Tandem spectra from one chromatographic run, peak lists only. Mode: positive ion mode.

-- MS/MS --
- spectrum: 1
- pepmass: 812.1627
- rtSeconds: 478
184.0732=100%
631.6173=29%
752.5807=19%
776.5933=20%
787.6644=60%
788.6671=56%
793.6711=63%
809.6467=82%
810.6496=71%
812.1591=47%

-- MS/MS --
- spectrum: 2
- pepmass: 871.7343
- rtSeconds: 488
184.0739=15%
813.6818=100%
871.7319=13%

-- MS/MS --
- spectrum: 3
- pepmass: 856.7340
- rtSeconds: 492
184.0757=4%
618.6043=4%
673.6243=3%
694.6724=3%
761.5072=3%
780.6680=6%
797.6060=2%
798.6359=12%
838.7050=9%
856.7214=100%

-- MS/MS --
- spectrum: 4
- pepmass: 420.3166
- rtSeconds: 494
129.0215=16%
185.0803=28%
217.0426=18%
313.0028=34%
325.0511=28%
329.1599=45%
367.3304=27%
403.2207=34%
411.3123=16%
420.3186=100%

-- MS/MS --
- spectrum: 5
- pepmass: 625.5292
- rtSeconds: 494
59.0615=7%
195.0352=17%
221.0918=13%
222.0750=4%
237.0829=46%
237.0957=9%
295.1036=8%
296.1058=20%
625.5283=100%

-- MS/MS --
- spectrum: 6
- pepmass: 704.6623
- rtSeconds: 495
59.0630=10%
184.0731=25%
185.0767=6%
282.2820=2%
628.6188=1%
686.5872=3%
704.6633=100%

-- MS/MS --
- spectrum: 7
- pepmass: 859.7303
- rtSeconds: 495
184.0731=16%
801.6816=100%
859.7302=14%

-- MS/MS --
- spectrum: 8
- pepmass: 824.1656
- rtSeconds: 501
184.0738=4%
640.5979=69%
641.6002=8%
764.5909=100%
765.5938=17%
824.1600=16%

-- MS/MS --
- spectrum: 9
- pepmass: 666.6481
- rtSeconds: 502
59.0632=5%
311.2953=11%
337.2774=2%
369.3407=6%
590.5871=2%
630.6047=3%
631.5641=12%
648.6214=15%
649.5678=2%
666.6418=100%

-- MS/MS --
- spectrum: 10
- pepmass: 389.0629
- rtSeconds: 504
116.9682=25%
195.0359=100%
371.0535=19%
389.0647=7%

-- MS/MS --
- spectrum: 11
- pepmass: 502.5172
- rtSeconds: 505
89.0621=37%
107.0713=64%
222.1544=5%
289.2729=32%
303.2935=8%
303.3072=5%
485.4802=14%
485.4899=11%
485.5045=5%
502.5114=100%

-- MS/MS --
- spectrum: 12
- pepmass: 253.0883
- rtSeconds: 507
59.0633=40%
116.9683=56%
134.9782=4%
195.0361=100%
253.0883=11%

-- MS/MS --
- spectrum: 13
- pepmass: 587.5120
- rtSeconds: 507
59.0634=35%
195.0355=8%
356.9751=5%
587.5173=100%

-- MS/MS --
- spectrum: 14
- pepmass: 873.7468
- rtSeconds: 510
184.0739=15%
815.6994=100%
873.7504=14%

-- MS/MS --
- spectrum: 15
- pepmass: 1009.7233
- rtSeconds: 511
184.0736=11%
815.6987=100%
1009.7262=21%

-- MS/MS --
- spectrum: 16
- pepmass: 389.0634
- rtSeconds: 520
116.9684=27%
195.0363=100%
371.0545=19%
389.0637=6%

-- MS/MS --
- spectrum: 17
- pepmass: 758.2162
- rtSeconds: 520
184.0739=7%
221.0846=3%
281.0511=13%
299.0609=4%
341.0163=6%
355.0733=4%
415.0346=5%
429.0873=8%
503.1054=11%
758.2194=100%

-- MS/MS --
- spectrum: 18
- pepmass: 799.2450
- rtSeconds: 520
59.0629=9%
184.0747=8%
217.0173=25%
411.0459=51%
587.0561=5%
605.0724=11%
759.5613=4%
760.5887=7%
781.0764=5%
799.2499=100%

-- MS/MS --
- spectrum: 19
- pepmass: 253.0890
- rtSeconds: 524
59.0635=40%
116.9686=63%
134.9788=5%
195.0365=100%
253.0889=13%

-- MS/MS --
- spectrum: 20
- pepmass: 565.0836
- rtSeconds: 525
195.0353=20%
329.0067=16%
371.0537=100%
565.0773=16%

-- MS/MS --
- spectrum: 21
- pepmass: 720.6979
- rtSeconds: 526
59.0634=10%
59.0844=1%
184.0749=4%
579.5292=18%
644.6002=2%
644.6299=5%
703.4753=1%
720.6924=100%

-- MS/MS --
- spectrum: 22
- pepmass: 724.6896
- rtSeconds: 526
59.0632=12%
264.2617=6%
369.3492=26%
619.6279=11%
625.6229=8%
637.6159=10%
689.6111=8%
707.5005=8%
707.5670=10%
724.6833=100%

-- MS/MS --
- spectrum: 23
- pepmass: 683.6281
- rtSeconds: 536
384.3200=7%
385.3434=37%
386.3496=45%
578.5159=14%
638.6226=8%
647.6542=11%
665.6577=32%
666.4378=7%
666.4568=16%
683.6198=100%

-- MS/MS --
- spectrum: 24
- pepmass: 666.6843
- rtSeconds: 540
59.0627=11%
264.2815=2%
311.2919=5%
369.3528=15%
607.5656=6%
621.2972=4%
631.5662=5%
648.6580=20%
649.3034=5%
666.6832=100%

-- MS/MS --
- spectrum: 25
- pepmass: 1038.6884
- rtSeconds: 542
116.9670=5%
195.0355=45%
371.0515=77%
389.0649=100%
844.6736=31%
844.7355=10%
1021.8286=12%
1021.8517=4%

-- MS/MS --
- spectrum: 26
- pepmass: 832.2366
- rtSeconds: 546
184.0730=5%
221.0825=3%
281.0505=5%
341.0199=3%
355.0684=20%
415.0334=3%
429.0862=4%
503.1017=4%
577.1320=2%
832.2366=100%

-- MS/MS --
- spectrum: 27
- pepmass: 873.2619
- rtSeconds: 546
59.0621=6%
184.0732=6%
195.0375=3%
573.4811=3%
575.5044=5%
651.5886=1%
776.5522=3%
814.6771=5%
815.7128=6%
873.2650=100%

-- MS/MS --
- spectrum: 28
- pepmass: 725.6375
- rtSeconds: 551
59.0635=15%
195.0383=2%
542.4839=7%
646.6437=3%
666.4788=8%
666.5081=2%
667.2333=2%
667.6636=2%
680.6648=2%
725.6344=100%

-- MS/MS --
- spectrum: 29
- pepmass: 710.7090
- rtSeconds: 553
59.0615=11%
411.3494=13%
439.3764=9%
465.3978=7%
467.4112=8%
493.4211=13%
521.4600=21%
665.6641=10%
669.2402=6%
710.7081=100%

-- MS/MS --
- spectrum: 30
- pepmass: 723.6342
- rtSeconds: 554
59.0631=22%
279.3025=3%
369.3582=4%
370.3547=6%
647.6502=5%
647.6779=9%
665.6742=4%
678.7021=1%
706.5110=5%
723.6416=100%

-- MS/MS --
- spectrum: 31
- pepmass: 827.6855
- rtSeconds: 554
59.0623=4%
184.0762=15%
185.0724=1%
681.6249=5%
764.5020=3%
768.5960=5%
769.7106=1%
810.7052=3%
824.9868=4%
827.6812=100%

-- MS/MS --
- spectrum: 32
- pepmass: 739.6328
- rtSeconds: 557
59.0629=10%
180.9981=10%
680.6153=100%
681.6262=54%
704.4835=9%
721.6703=7%
739.6268=53%

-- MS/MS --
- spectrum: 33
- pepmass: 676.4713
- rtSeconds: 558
360.3524=13%
361.3559=12%
640.6281=14%
641.6300=100%

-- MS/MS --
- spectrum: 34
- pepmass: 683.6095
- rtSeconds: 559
280.2271=5%
367.3365=16%
368.3419=24%
369.3537=60%
370.3559=100%
648.5858=27%

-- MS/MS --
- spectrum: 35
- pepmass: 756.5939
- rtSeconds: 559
184.0685=3%
337.2386=13%
355.2545=6%
696.5831=35%
756.6015=100%

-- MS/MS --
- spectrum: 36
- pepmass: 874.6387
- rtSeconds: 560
217.0180=38%
680.6172=92%
874.6482=100%

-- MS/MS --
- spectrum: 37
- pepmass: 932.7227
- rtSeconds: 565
184.0734=2%
337.2714=3%
597.4809=2%
611.4629=2%
613.4791=4%
621.4841=34%
623.5016=17%
625.5093=2%
915.6980=12%
932.7337=100%

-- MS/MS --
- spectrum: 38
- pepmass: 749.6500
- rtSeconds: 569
59.0651=5%
184.0738=11%
492.4823=6%
493.4850=5%
650.6695=16%
650.7109=7%
708.2708=4%
732.7705=6%
732.7958=4%
749.6420=100%

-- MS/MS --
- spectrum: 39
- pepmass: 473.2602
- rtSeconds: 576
59.0639=14%
116.9663=20%
134.9836=8%
195.0365=74%
237.0842=100%
279.0955=46%
279.1991=9%
388.2113=5%
473.2539=61%

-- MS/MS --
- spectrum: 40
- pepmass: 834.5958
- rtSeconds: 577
184.0742=10%
521.4470=3%
547.4745=5%
549.4744=3%
575.5027=17%
603.5302=23%
651.5343=3%
775.5196=6%
775.5563=4%
834.5990=100%

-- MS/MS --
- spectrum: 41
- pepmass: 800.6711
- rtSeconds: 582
161.1320=3%
184.0727=3%
501.3930=16%
527.4091=18%
577.5170=51%
765.7010=2%
800.6713=100%

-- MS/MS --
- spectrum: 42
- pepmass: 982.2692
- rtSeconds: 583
282.0528=4%
283.0444=5%
355.0670=6%
357.0622=7%
429.0876=9%
431.0803=5%
787.6127=10%
788.6086=15%
788.6500=8%
982.2765=100%

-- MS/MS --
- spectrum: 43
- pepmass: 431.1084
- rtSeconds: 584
116.9670=12%
195.0359=60%
237.0822=100%
431.1122=14%

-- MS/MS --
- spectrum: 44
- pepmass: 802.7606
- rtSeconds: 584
184.0744=55%
264.2672=20%
502.4973=21%
503.4056=19%
520.5079=32%
522.5194=20%
578.5204=24%
579.5267=29%
784.7490=100%
802.7580=87%

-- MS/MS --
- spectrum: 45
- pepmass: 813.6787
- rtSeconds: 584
184.0732=22%
795.6644=1%
813.6773=100%

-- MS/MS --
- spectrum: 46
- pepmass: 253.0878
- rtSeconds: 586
59.0637=43%
116.9681=67%
134.9789=5%
195.0370=100%
253.0909=10%

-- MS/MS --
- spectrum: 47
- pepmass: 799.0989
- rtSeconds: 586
217.0178=60%
411.0462=100%
605.0795=37%
799.1075=24%

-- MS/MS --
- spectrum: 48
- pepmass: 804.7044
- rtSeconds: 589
505.4231=9%
507.4370=18%
522.5203=68%
533.4501=15%
540.5292=28%
603.5391=8%
621.4747=9%
745.4782=13%
786.7719=26%
804.7019=100%

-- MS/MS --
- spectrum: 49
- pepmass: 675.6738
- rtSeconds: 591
321.3128=6%
338.3402=38%
360.3513=5%
640.6285=19%
658.6430=100%
675.6693=18%

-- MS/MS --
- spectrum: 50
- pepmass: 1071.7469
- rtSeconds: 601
116.9695=5%
195.0356=86%
875.7322=4%
876.7043=8%
877.7057=32%
1071.7513=100%

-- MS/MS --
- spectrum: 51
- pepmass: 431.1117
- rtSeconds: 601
116.9688=15%
195.0359=61%
237.0829=100%
431.1124=9%

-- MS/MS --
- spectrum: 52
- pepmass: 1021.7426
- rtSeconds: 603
116.9673=7%
195.0362=91%
700.5349=6%
875.7192=8%
876.7114=5%
1021.7433=100%

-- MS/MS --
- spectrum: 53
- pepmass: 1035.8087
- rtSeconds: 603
59.0626=11%
184.0712=4%
195.0330=9%
856.5035=6%
877.7139=19%
950.7109=30%
955.6690=4%
967.6389=4%
991.6776=4%
1035.8152=100%

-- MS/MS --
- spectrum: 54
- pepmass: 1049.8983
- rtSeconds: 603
116.9690=3%
184.0723=14%
195.0356=41%
196.0403=9%
793.6542=2%
875.7108=2%
1049.8937=100%

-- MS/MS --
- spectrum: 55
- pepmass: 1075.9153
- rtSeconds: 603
116.9682=2%
184.0729=11%
195.0357=13%
196.0372=3%
197.0432=1%
875.7019=2%
881.7101=2%
1057.8928=2%
1072.4435=1%
1075.9054=100%

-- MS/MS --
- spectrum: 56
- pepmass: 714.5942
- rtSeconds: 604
161.1332=4%
367.3344=15%
369.3515=100%
385.3457=10%
714.6021=48%

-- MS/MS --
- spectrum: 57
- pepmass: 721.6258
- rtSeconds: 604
59.0639=16%
369.3495=1%
580.5304=15%
621.4850=3%
639.4903=5%
689.5605=5%
704.6273=7%
704.6816=5%
704.7359=4%
721.6258=100%

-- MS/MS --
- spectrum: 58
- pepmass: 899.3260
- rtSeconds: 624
339.2881=9%
575.5030=13%
577.5191=100%
578.5222=16%
599.5034=56%
600.5044=10%
601.5189=43%
603.5349=13%
625.5190=31%
881.7576=26%

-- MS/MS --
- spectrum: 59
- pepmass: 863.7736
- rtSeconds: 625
59.0625=3%
549.4820=21%
551.4967=18%
563.5037=3%
564.4940=7%
575.4956=26%
577.5098=20%
603.5236=11%
845.8362=6%
863.7708=100%

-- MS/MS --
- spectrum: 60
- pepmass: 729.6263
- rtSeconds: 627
59.0630=31%
147.1184=5%
184.0705=15%
259.2433=4%
369.3459=23%
369.3575=7%
370.3553=24%
729.6234=100%

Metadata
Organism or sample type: Homo sapiens
Sample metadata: treatment: before aromatase inhibitor therapy; method: positive mode; material: serum; time: baseline; clinical group: no significant arthralgia, stayed on therapy
Data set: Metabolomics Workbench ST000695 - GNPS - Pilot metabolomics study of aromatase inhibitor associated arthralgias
